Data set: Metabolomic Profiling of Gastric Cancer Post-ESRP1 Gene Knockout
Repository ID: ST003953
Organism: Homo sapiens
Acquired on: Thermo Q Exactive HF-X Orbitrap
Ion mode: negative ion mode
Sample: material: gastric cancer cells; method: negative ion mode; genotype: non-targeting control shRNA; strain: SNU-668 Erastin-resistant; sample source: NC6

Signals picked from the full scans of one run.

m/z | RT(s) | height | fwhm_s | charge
228.8058 | 443 | 8.6e7 | 4 | 1
320.7314 | 443 | 4.6e7 | 4 | -
318.7342 | 443 | 4.2e7 | 4 | 1
223.8152 | 443 | 3.7e7 | 4 | -
302.7653 | 443 | 3.5e7 | 4 | 1
322.7285 | 443 | 3.3e7 | 4 | -
300.7682 | 443 | 2.9e7 | 4 | -
321.7322 | 443 | 1.7e7 | 4 | -
316.7371 | 443 | 1.7e7 | 4 | -
324.7257 | 443 | 1.5e7 | 4 | 1
134.8826 | 443 | 1.5e7 | 5 | -
310.7971 | 443 | 1.3e7 | 6 | -
323.7293 | 443 | 1.3e7 | 4 | -
298.7711 | 443 | 1.2e7 | 4 | -
328.7631 | 443 | 9.5e6 | 5 | 1
343.7561 | 443 | 8.8e6 | 4 | -
424.6827 | 443 | 7.5e6 | 4 | -
306.7597 | 443 | 7.1e6 | 4 | 1
154.9692 | 443 | 6.9e6 | 8 | 1
240.8320 | 443 | 6.6e6 | 5 | 1
317.7380 | 443 | 6.4e6 | 4 | -
404.7195 | 443 | 5.1e6 | 4 | -
94.9299 | 443 | 4.6e6 | 9 | -
425.6837 | 443 | 4.4e6 | 3 | -
396.6878 | 443 | 4.4e6 | 4 | -
130.8882 | 443 | 2.1e8 | 5 | 1
222.8144 | 443 | 1.3e8 | 4 | -
255.8250 | 443 | 2.8e7 | 4 | 1
110.9249 | 443 | 1.7e7 | 11 | -
327.7871 | 443 | 7.5e6 | 5 | 1
332.7575 | 443 | 5.6e6 | 5 | 1
408.7139 | 443 | 4.9e6 | 4 | -
270.7589 | 443 | 4.0e6 | 4 | -
232.8432 | 444 | 1.1e8 | 5 | 1
261.8595 | 444 | 5.4e7 | 6 | 1
259.8624 | 444 | 4.2e7 | 6 | 1
141.9178 | 444 | 1.5e7 | 7 | 1
314.7915 | 444 | 6.3e6 | 5 | -
264.8574 | 444 | 5.8e6 | 5 | -
299.7720 | 444 | 5.1e6 | 5 | -
311.7979 | 444 | 4.9e6 | 5 | -
161.9019 | 444 | 4.4e6 | 5 | -
155.9102 | 444 | 2.3e8 | 6 | -
157.9073 | 444 | 1.8e8 | 6 | 1
234.8404 | 444 | 1.6e8 | 6 | 1
238.8347 | 444 | 3.8e7 | 5 | 1
312.7942 | 444 | 1.3e7 | 5 | -
167.9362 | 444 | 1.0e7 | 12 | 1
338.7917 | 444 | 7.1e6 | 6 | -
340.7889 | 444 | 5.2e6 | 6 | -
444.7403 | 445 | 9.9e6 | 5 | 1
348.8206 | 445 | 9.6e6 | 2 | -
442.7431 | 445 | 8.1e6 | 5 | -
346.8235 | 445 | 5.6e6 | 2 | -
443.7441 | 445 | 5.1e6 | 4 | -
320.8259 | 445 | 4.5e6 | 6 | -
244.8693 | 445 | 1.4e8 | 6 | 1
242.8722 | 445 | 1.1e8 | 6 | 1
269.8913 | 445 | 3.1e7 | 7 | 1
248.8637 | 445 | 1.5e7 | 6 | 1
112.9220 | 445 | 1.2e7 | 16 | -
273.8857 | 445 | 8.0e6 | 8 | 1
464.7978 | 445 | 7.9e6 | 5 | 1
452.7719 | 445 | 7.8e6 | 2 | -
350.8178 | 445 | 7.6e6 | 2 | 1
454.7692 | 445 | 7.1e6 | 2 | 1
463.8017 | 445 | 5.2e6 | 4 | -
460.8036 | 445 | 4.7e6 | 4 | -
450.7747 | 445 | 4.6e6 | 2 | 1
349.8217 | 445 | 4.1e6 | 2 | -
453.7732 | 445 | 4.1e6 | 2 | -
165.9390 | 446 | 2.1e7 | 12 | 1
358.8494 | 446 | 1.4e7 | 5 | 1
356.8524 | 446 | 1.1e7 | 5 | 1
462.8009 | 446 | 9.5e6 | 5 | -
472.8295 | 446 | 9.1e6 | 4 | -
470.8323 | 446 | 5.7e6 | 4 | -
473.8304 | 446 | 4.8e6 | 3 | -
252.9011 | 446 | 1.4e8 | 4 | 1
148.9488 | 446 | 9.6e7 | 5 | 1
256.8954 | 446 | 4.0e7 | 4 | 1
279.9200 | 446 | 3.6e7 | 3 | 1
366.8810 | 446 | 2.0e7 | 4 | -
368.8781 | 446 | 1.9e7 | 4 | 1
149.9495 | 446 | 1.2e7 | 6 | 1
159.9782 | 446 | 1.2e7 | 4 | 1
482.8583 | 446 | 9.0e6 | 3 | 1
367.8820 | 446 | 8.2e6 | 4 | -
480.8611 | 446 | 7.0e6 | 3 | -
490.8899 | 446 | 6.2e6 | 2 | -
175.9679 | 446 | 5.8e6 | 4 | 1
474.8267 | 446 | 5.5e6 | 4 | -
234.9347 | 446 | 5.5e6 | 3 | 1
586.8100 | 446 | 5.2e6 | 3 | -
588.8082 | 446 | 4.3e6 | 3 | 1
283.9143 | 446 | 4.1e6 | 3 | -
158.9777 | 447 | 1.0e8 | 3 | 1
262.9299 | 447 | 7.7e7 | 3 | 1
272.9588 | 447 | 4.2e7 | 3 | 1
376.9098 | 447 | 2.0e7 | 3 | 1
386.9387 | 447 | 1.4e7 | 2 | 1
266.9244 | 447 | 8.0e6 | 3 | 1
120.9538 | 447 | 7.1e6 | 5 | 1
224.9059 | 447 | 6.9e6 | 4 | 1
289.9488 | 447 | 6.8e6 | 3 | 1
130.9826 | 447 | 6.6e6 | 3 | -
492.8875 | 447 | 6.2e6 | 2 | 1
481.8623 | 447 | 3.9e6 | 3 | -
152.9434 | 447 | 4.1e6 | 6 | -
161.8414 | 448 | 6.5e6 | 4 | -
159.8442 | 448 | 4.4e6 | 3 | -
162.8417 | 448 | 2.1e7 | 3 | -
166.8347 | 448 | 9.1e6 | 3 | -
168.8313 | 448 | 4.0e6 | 4 | -
160.8411 | 449 | 9.3e7 | 10 | -
162.8382 | 449 | 8.9e7 | 11 | 1
232.8433 | 449 | 3.2e7 | 8 | -
170.8324 | 449 | 1.3e7 | 4 | 1
168.8354 | 449 | 9.0e6 | 4 | -
310.7972 | 449 | 5.5e6 | 6 | -
312.7943 | 449 | 4.1e6 | 5 | -
234.8404 | 449 | 4.6e7 | 8 | 1
158.9777 | 449 | 2.3e7 | 4 | -
238.8348 | 449 | 9.8e6 | 8 | 1
158.8458 | 449 | 6.2e6 | 11 | -
300.7683 | 449 | 4.2e6 | 7 | -
263.8568 | 449 | 4.1e6 | 9 | -
233.8440 | 450 | 8.0e6 | 9 | -
302.7653 | 450 | 4.2e6 | 7 | -
224.8115 | 451 | 1.5e7 | 9 | 1
261.8596 | 451 | 8.5e6 | 10 | -
222.8144 | 451 | 8.1e6 | 9 | -
228.8058 | 451 | 5.4e6 | 8 | 1
259.8625 | 451 | 6.5e6 | 10 | -
320.7314 | 451 | 5.3e6 | 8 | -
318.7342 | 451 | 4.4e6 | 8 | 1
110.9249 | 452 | 1.1e7 | 7 | -
94.9239 | 452 | 4.3e6 | 7 | -
182.9294 | 453 | 5.4e7 | 11 | 1
92.9269 | 453 | 6.1e6 | 13 | -
209.9485 | 453 | 2.4e7 | 13 | -
153.8676 | 455 | 1.6e7 | 14 | -
211.9461 | 455 | 4.0e6 | 13 | -
91.0026 | 456 | 4.9e7 | 16 | -
155.8647 | 456 | 9.5e6 | 13 | -
174.8387 | 456 | 4.3e6 | 11 | -
89.0233 | 457 | 1.1e7 | 11 | -
172.8416 | 457 | 4.0e6 | 12 | -
92.9269 | 462 | 6.6e6 | 3 | -
89.0233 | 464 | 1.5e7 | 10 | -
92.9269 | 467 | 5.7e6 | 5 | -
91.0026 | 469 | 5.1e7 | 5 | -
91.0026 | 470 | 4.9e7 | 2 | -
92.9269 | 471 | 4.9e6 | 3 | -
96.9590 | 474 | 3.9e6 | 7 | -
91.0025 | 476 | 4.5e7 | 4 | -
80.9737 | 476 | 5.0e6 | 9 | -
92.9269 | 476 | 4.5e6 | 3 | -
92.9269 | 478 | 5.0e6 | 2 | -
92.9269 | 479 | 4.9e6 | 2 | -
